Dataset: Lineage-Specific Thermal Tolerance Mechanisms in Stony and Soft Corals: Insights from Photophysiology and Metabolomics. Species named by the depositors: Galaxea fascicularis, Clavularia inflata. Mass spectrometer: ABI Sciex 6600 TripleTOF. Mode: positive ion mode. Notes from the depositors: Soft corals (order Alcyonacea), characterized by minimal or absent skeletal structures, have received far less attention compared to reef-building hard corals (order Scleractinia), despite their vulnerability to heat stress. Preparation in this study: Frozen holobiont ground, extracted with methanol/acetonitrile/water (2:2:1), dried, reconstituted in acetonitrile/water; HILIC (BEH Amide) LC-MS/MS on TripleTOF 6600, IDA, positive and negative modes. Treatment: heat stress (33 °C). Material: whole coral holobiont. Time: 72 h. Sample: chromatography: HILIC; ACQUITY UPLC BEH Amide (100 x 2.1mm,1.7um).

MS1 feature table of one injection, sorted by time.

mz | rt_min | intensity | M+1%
301.216 | 2.18 | 8.1e5 | -
830.588 | 2.19 | 6.1e6 | 49
742.599 | 2.19 | 3.1e6 | -
724.643 | 2.19 | 1.4e6 | -
738.569 | 2.19 | 1.2e6 | -
91.054 | 2.19 | 1.1e6 | -
361.274 | 2.19 | 1.0e6 | -
741.586 | 2.19 | 9.7e5 | -
203.179 | 2.19 | 8.9e5 | -
754.600 | 2.20 | 3.6e6 | 45
89.068 | 2.20 | 3.2e6 | -
130.159 | 2.20 | 2.7e6 | -
736.643 | 2.20 | 1.2e6 | -
735.632 | 2.20 | 1.2e6 | -
607.436 | 2.20 | 1.0e6 | -
359.266 | 2.21 | 1.2e7 | -
714.567 | 2.21 | 7.5e6 | -
174.022 | 2.21 | 5.2e6 | -
831.554 | 2.21 | 4.5e6 | -
806.595 | 2.21 | 3.7e6 | 51
470.421 | 2.21 | 2.4e6 | -
198.124 | 2.21 | 1.9e6 | -
380.280 | 2.21 | 1.3e6 | -
75.397 | 2.21 | 1.1e6 | -
977.524 | 2.21 | 9.5e5 | -
676.551 | 2.22 | 1.1e7 | 45
690.566 | 2.22 | 8.9e6 | 44
939.548 | 2.22 | 6.5e6 | 73
607.183 | 2.22 | 3.8e6 | -
804.578 | 2.22 | 2.9e6 | 51
140.082 | 2.22 | 1.5e6 | -
745.619 | 2.22 | 1.5e6 | -
825.606 | 2.22 | 1.1e6 | -
955.542 | 2.23 | 1.2e7 | 77
728.581 | 2.23 | 7.2e6 | 52
108.056 | 2.23 | 5.2e6 | -
304.300 | 2.23 | 4.8e6 | -
785.615 | 2.23 | 4.0e6 | 69
150.077 | 2.23 | 2.7e6 | -
722.536 | 2.23 | 1.8e6 | 46
1088.597 | 2.23 | 1.8e6 | 68
86.957 | 2.23 | 1.6e6 | -
748.550 | 2.23 | 1.2e6 | -
75.621 | 2.23 | 1.1e6 | -
127.073 | 2.23 | 1.0e6 | -
798.566 | 2.23 | 9.9e5 | -
146.071 | 2.23 | 8.4e5 | -
760.607 | 2.24 | 9.1e6 | 45
312.362 | 2.24 | 3.2e6 | -
72.730 | 2.24 | 3.1e6 | -
724.551 | 2.24 | 2.4e6 | 55
747.596 | 2.24 | 1.5e6 | -
74.063 | 2.24 | 1.5e6 | -
72.506 | 2.24 | 1.4e6 | -
800.700 | 2.24 | 1.3e6 | -
166.052 | 2.24 | 1.1e6 | -
213.087 | 2.24 | 1.1e6 | -
73.839 | 2.24 | 9.1e5 | -
788.638 | 2.24 | 8.7e5 | -
78.063 | 2.24 | 8.5e5 | -
758.592 | 2.25 | 1.1e7 | 53
756.577 | 2.25 | 9.5e6 | 50
670.589 | 2.25 | 8.8e6 | -
648.520 | 2.25 | 7.8e6 | 55
89.068 | 2.25 | 5.3e6 | -
954.682 | 2.25 | 4.6e6 | 67
710.534 | 2.25 | 3.0e6 | 62
74.287 | 2.25 | 2.9e6 | -
608.185 | 2.25 | 2.4e6 | -
584.562 | 2.25 | 2.4e6 | -
992.594 | 2.25 | 1.5e6 | -
764.603 | 2.25 | 1.3e6 | -
208.097 | 2.25 | 1.1e6 | -
565.262 | 2.25 | 1.0e6 | -
980.544 | 2.25 | 7.9e5 | -
732.576 | 2.26 | 9.4e6 | 46
712.551 | 2.26 | 7.0e6 | 56
662.535 | 2.26 | 5.3e6 | 46
686.536 | 2.26 | 3.6e6 | 48
460.342 | 2.26 | 2.4e6 | -
787.590 | 2.26 | 1.6e6 | -
150.055 | 2.26 | 1.5e6 | -
744.578 | 2.26 | 1.5e6 | -
646.505 | 2.26 | 1.2e6 | -
709.524 | 2.26 | 1.1e6 | -
685.609 | 2.26 | 1.0e6 | -
75.956 | 2.26 | 9.7e5 | -
730.561 | 2.28 | 7.9e6 | 52
734.592 | 2.28 | 5.7e6 | 39
226.107 | 2.28 | 4.5e6 | -
759.559 | 2.28 | 3.5e6 | 48
764.639 | 2.28 | 2.7e6 | -
252.268 | 2.28 | 2.0e6 | -
708.520 | 2.28 | 1.6e6 | -
74.399 | 2.28 | 1.2e6 | -
790.656 | 2.28 | 1.1e6 | -
160.046 | 2.28 | 1.1e6 | -
801.510 | 2.28 | 9.0e5 | -
667.534 | 2.28 | 8.0e5 | -
688.552 | 2.29 | 7.6e6 | 54
